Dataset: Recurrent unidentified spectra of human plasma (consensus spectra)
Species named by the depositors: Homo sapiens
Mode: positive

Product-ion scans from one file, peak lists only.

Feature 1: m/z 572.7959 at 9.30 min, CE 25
86.097|999
129.102|298
204.134|250
229.118|250
101.071|151
201.124|150
317.218|102
357.177|68
446.261|66
244.093|47
183.113|46
87.100|44
449.735|43
458.740|40
471.218|39
242.187|39
570.288|37
69.070|35
572.795|34
457.204|31

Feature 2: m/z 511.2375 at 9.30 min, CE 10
511.237|999
407.265|8

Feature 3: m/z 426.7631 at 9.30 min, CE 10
426.763|999
417.758|13

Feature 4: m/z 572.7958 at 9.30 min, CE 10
572.796|999
204.134|13
535.280|8
521.263|6
229.118|6
563.790|5
458.740|5

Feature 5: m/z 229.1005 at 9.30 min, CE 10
181.097|999
229.100|664
187.985|76
186.956|67
187.959|59
163.965|48
189.007|37
206.033|37
182.100|35
186.981|33
166.000|31
138.992|31
115.964|31
206.928|31

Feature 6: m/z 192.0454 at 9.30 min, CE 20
192.045|999
150.027|266
91.054|156
146.997|106
56.965|100
146.096|75
149.023|73
128.019|62
128.986|49
59.049|46
168.947|45
174.055|42
146.060|36
151.977|35
165.007|33
146.030|29
174.091|27
161.042|27
120.081|27
105.070|25
152.053|24
131.085|23
139.982|23
135.068|22
151.028|21
105.963|21
110.975|20
166.987|19

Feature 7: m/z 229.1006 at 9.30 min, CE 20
181.097|999
229.102|40
115.964|40
182.101|34
119.975|32

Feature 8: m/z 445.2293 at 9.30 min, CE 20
445.229|999
172.097|243
300.155|131
317.182|112
427.218|39
154.086|28
384.212|20
398.228|18

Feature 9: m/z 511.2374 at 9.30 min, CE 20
511.237|999
398.153|69
269.111|28
380.143|10
294.181|9
407.265|8
399.156|8

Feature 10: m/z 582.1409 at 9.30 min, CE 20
274.039|999
480.121|205
275.045|74
377.066|71
293.058|65
538.151|58
436.132|50
319.037|38

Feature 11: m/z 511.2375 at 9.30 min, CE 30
398.153|999
511.237|746
269.111|174
265.116|115
399.156|104
380.143|84
294.181|62
156.027|46
248.089|45
180.027|43

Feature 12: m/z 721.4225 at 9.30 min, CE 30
721.422|999
154.086|25
172.096|20

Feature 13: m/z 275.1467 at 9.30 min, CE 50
84.959|999
180.888|648
58.959|274
102.969|252
56.964|227
198.898|219
180.080|201
226.893|181
275.147|176
105.069|143
120.980|127
118.064|104
176.938|103
181.089|94
229.934|94
146.059|93
208.883|84
91.053|77
55.933|77
182.097|72
90.947|62
72.936|59
196.112|59
161.889|51
164.999|48
192.910|48
158.927|45
53.938|39

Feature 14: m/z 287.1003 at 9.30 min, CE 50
84.959|999
56.964|387
102.969|270
120.980|143
166.909|137
91.053|132
226.893|130
123.052|126
184.920|122
148.898|113
151.047|104
180.887|97
263.905|81
55.933|78
70.064|73
212.915|63
208.883|61
105.069|53
176.938|51
163.928|50
81.069|49
124.036|48
84.043|46
95.084|45
194.904|42
152.031|40
67.053|40
131.973|38

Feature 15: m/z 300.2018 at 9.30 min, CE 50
160.028|999
56.964|905
89.059|407
142.017|405
178.038|283
192.033|193
106.065|116
210.044|113
176.938|94
203.034|64
185.023|61
134.012|55
84.959|55
232.064|54
194.949|52
159.044|50
259.075|49
91.054|42
158.927|40
116.001|38
114.994|35
183.044|35
146.012|35
96.983|32
250.075|32

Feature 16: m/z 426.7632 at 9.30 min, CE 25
269.173|999
171.113|701
354.226|637
172.097|515
332.705|307
154.086|247
354.728|219
426.763|196
353.734|171
362.739|154
417.758|132
189.123|103
333.207|93
184.121|83
299.160|62
418.259|58
384.261|57
281.150|51
363.241|42
173.100|34
359.229|33

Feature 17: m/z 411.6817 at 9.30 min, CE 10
411.681|999
231.061|66
407.179|55
407.429|47
395.852|35
407.680|28
203.066|26
396.186|22
403.173|22
402.924|22
392.420|21
185.055|20
88.039|16
403.424|6
407.929|6
392.670|6

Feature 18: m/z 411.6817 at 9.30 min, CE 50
110.071|999
88.039|255
86.096|167
154.086|116
185.056|104
72.081|101
213.098|65
84.044|62
249.098|61
221.103|58
83.060|58
111.075|51
201.123|50
70.029|45
253.093|44
93.045|40
98.024|39
143.045|34
184.073|34
176.082|33
335.147|33
167.092|31
252.109|30

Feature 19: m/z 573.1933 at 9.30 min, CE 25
309.081|999
310.085|58
70.063|35

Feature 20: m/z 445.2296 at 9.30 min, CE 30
172.097|999
300.155|452
317.182|299
445.230|264
154.086|257
256.166|75
173.100|60
398.229|45
301.158|34
384.213|33

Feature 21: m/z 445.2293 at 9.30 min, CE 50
154.086|999
172.097|878
172.108|137
300.155|132
101.060|77
155.090|53
256.166|53
111.044|45
173.100|42
126.091|38
82.065|36
110.060|36
197.129|33
317.182|33
129.055|31

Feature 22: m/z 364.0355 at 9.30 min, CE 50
171.993|999
156.982|988
155.974|653
191.003|549
173.985|545
189.024|469
209.013|454
173.001|438
56.965|420
134.012|400
145.990|352
166.008|302
153.982|283
116.002|273
126.971|267
165.000|249
91.054|243
144.982|240
55.934|198
186.013|181
128.987|169
274.040|152
189.995|148
231.034|147
179.003|144
181.018|141
127.979|138
97.991|135

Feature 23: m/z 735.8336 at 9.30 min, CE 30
72.081|999
120.081|621
217.082|496
189.087|354
201.124|288
173.129|272
219.134|215
74.060|199
288.135|135
120.066|117
129.102|117
102.055|103
346.125|97
231.113|89
84.081|67
447.172|63
177.102|56
171.076|52
302.172|50
55.055|43
60.045|42
121.085|42
230.150|40
184.074|40
249.124|39
306.145|38
73.085|38
218.085|35

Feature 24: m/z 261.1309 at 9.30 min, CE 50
56.965|999
84.960|569
91.054|504
129.902|250
111.892|180
147.913|141
93.057|135
142.018|129
160.028|126
261.131|113
165.000|91
97.991|87
165.923|71
55.934|70
106.065|70
161.031|56
58.961|55
162.061|46
102.970|46
143.021|44
116.002|41
90.947|34

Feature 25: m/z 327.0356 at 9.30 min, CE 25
91.054|999
263.891|583
273.032|547
287.100|500
89.060|447
276.055|388
133.086|366
280.815|303
262.895|292
304.049|292
309.082|291
274.040|251
303.922|239
262.877|224
263.865|223
291.043|222
280.905|220
296.035|216
258.044|214
303.832|190
319.038|173
280.888|172
275.047|172
286.039|171
287.029|163
238.008|161
293.058|156
84.045|145

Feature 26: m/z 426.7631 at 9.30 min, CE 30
269.173|999
171.113|525
154.086|478
172.097|452
354.226|409
354.728|140
353.734|126
184.121|114
384.261|90
189.123|45
153.102|39
332.706|37

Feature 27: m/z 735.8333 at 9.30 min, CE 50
120.081|999
72.081|846
84.081|575
129.103|450
189.087|418
217.082|282
102.055|274
173.129|270
74.061|262
84.045|213
126.055|170
154.050|162
60.045|134
171.077|132
55.055|92
56.050|91
230.150|83
177.103|80
121.085|78
167.118|61
101.071|59
144.066|57
244.093|55
201.123|50
231.113|49
213.087|48
130.050|47
226.083|45

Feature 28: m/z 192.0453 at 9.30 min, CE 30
150.027|999
91.054|962
56.965|878
146.996|492
192.045|467
146.096|336
149.023|259
105.070|256
128.986|234
120.081|222
168.946|212
146.060|193
59.049|191
93.070|181
135.068|175
116.966|173
122.032|166
164.082|144
174.055|144
79.054|142
81.070|142
95.086|141
80.049|140
128.019|138
134.060|138
118.065|134
117.070|128
139.982|127

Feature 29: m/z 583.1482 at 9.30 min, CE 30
293.058|999
274.039|921
275.046|693
234.020|317
319.037|235
309.082|95
294.061|93
361.084|90
276.049|62
273.031|59
232.041|56
411.100|44
259.074|41
276.031|36
360.100|33
436.132|32

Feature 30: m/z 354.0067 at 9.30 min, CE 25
251.987|999
274.040|492
190.967|289
91.054|236
330.817|186
308.900|145
308.808|142
194.080|83
252.991|78
293.058|63
275.046|62
331.818|55
259.076|53
234.021|48
307.801|46
310.017|46
331.859|45
325.810|36
292.050|35
313.848|35
309.816|33
113.964|32

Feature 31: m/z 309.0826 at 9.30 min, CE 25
309.083|999
265.093|812
257.877|388
220.906|216
173.030|81
203.903|70
191.040|67
291.072|64
91.054|59
238.917|57
221.913|52
285.871|51
241.093|48
237.909|46
202.896|39
223.871|39
275.887|38
274.040|35
248.902|34
280.893|27
84.960|25
239.866|25

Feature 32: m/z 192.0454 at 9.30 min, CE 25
192.045|999
91.054|828
150.027|804
56.965|508
146.997|335
146.096|259
149.023|249
168.946|184
128.986|176
59.049|173
128.019|154
105.070|135
174.055|127
151.977|120
120.081|114
146.060|113
139.982|106
93.070|101
135.068|93
131.086|87
174.092|86
134.060|84
95.086|84
57.070|79
158.012|77
117.070|77
110.976|76
147.044|74

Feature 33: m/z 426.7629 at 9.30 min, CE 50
154.086|999
171.113|498
153.102|172
184.120|163
172.097|157
196.144|156
384.260|91
197.128|88
155.089|75
214.155|67
126.091|45
110.060|37
82.065|35
366.249|34
269.173|32

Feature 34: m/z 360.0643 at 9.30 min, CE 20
293.058|999
275.048|886
120.081|345
70.065|315
234.021|274
84.081|136
254.161|106
244.165|98
294.061|91
200.139|82
110.071|77
129.102|63
276.051|63
147.113|51
232.042|40
276.007|37
319.038|36
317.034|35
228.134|33
121.084|31

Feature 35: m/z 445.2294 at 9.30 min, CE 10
445.229|999
445.367|31
444.279|17

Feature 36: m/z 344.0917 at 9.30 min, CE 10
321.076|999
259.075|318
339.086|257
277.086|238
303.065|154
322.079|81
327.201|32

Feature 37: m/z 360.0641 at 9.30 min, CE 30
234.021|999
293.058|543
275.047|360
232.042|221
208.005|135
157.990|76
235.024|62
251.048|57
209.013|57
120.080|57
70.065|53
259.075|42
294.061|42
276.007|40
277.086|37
86.096|35
233.024|32

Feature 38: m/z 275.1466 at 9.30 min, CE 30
275.147|999
234.021|20
196.112|17
210.951|13
165.000|12
84.960|10
226.894|10
91.054|9
209.013|8
208.005|8
228.961|7
105.070|6
191.003|5

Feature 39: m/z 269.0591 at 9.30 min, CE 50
181.043|999
155.027|827
84.044|337
140.016|249
56.965|227
127.032|171
56.049|167
148.063|158
84.960|106
135.055|101
96.044|87
136.062|77
91.054|76
130.050|73
164.016|69
55.054|56
67.054|56
128.016|49
81.070|46
180.035|45
57.070|44
79.054|43
147.055|43
182.047|39
173.012|36
93.070|35
88.039|32
95.085|32

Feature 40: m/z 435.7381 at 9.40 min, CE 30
86.095|999
87.054|267
84.043|254
101.070|181
371.685|152
120.080|113
70.028|108
336.166|102
172.071|75
88.038|73
428.227|72
357.687|63
69.069|62
132.101|57
372.186|56
319.140|52
87.099|51
414.230|49
242.149|45
197.128|44
144.076|39
416.261|38
322.169|38
129.101|37
84.080|36
428.729|35
336.668|34
363.171|34

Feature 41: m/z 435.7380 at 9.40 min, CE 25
86.096|999
87.054|260
84.044|206
371.685|155
101.070|153
428.227|122
70.028|87
336.166|77
120.080|76
132.101|75
172.071|68
372.186|58
88.038|56
69.069|54
416.262|54
87.099|52
357.688|51
428.729|50
319.140|50
414.230|49
242.149|43
319.174|41
197.128|36

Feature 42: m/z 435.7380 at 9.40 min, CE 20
86.096|999
87.054|245
84.044|122
132.101|107
428.227|104
319.175|93
101.070|88
371.685|78
416.261|70
407.461|61
407.209|57
351.194|57
70.028|50
87.099|49
172.071|43
428.728|41
319.141|41
389.209|40
88.038|38
69.069|37
120.080|35
427.227|34
228.134|32
242.149|32
399.235|31
328.841|31
372.186|31

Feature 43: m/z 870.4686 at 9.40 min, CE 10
870.468|999

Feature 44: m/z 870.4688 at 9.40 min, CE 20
870.468|999
861.956|45
862.456|29
319.138|25
534.265|10
129.100|10
120.078|8
711.401|7
80.945|7
447.233|7
861.462|7
671.324|6
644.346|6

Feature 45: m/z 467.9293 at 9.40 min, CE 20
249.159|999
467.929|891
136.074|844
86.095|619
106.048|538
277.154|456
314.668|329
373.731|243
462.259|184
101.069|156
250.162|152
461.925|144
129.101|143
403.182|135
387.729|132
315.169|131
405.213|127
374.233|108
332.948|105
371.210|85
432.915|82
177.086|82
60.042|76
278.157|72
331.186|71
137.077|68
433.250|59
388.230|46

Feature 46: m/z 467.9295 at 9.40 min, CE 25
136.074|999
249.159|704
86.095|540
106.048|288
403.182|264
129.101|210
277.154|191
101.069|156
314.668|155
250.162|103
137.078|75
227.102|71
60.043|66
405.213|62
373.732|62
70.063|56
177.085|50
404.186|49
226.154|49
315.169|49
242.149|47
370.245|46
298.139|46
257.123|45
84.043|38
385.219|36
374.233|32
84.079|31

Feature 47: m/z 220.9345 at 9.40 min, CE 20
90.977|999
198.001|286
174.985|190
175.028|150
89.060|116
84.960|75
192.016|68
216.979|67
197.012|66
193.003|62
175.087|59
198.969|58
57.070|58
134.012|54
157.017|53
217.002|51
214.985|49
157.974|46
114.971|46
193.038|45
174.006|43
181.072|42
56.965|42
215.023|41
174.128|37
192.911|36
95.086|35
165.054|34

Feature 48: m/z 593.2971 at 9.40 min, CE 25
593.297|999
587.623|109
587.957|70
555.602|69
555.936|58
587.293|43
588.290|33
556.271|24
581.951|14
549.929|13
583.293|13
583.627|10
555.283|9
582.283|7
581.617|6
549.599|5

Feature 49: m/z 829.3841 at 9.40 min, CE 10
829.383|999
80.947|6
178.228|6

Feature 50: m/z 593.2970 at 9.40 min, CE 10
593.297|999
593.631|896

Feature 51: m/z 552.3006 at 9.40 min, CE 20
552.301|999
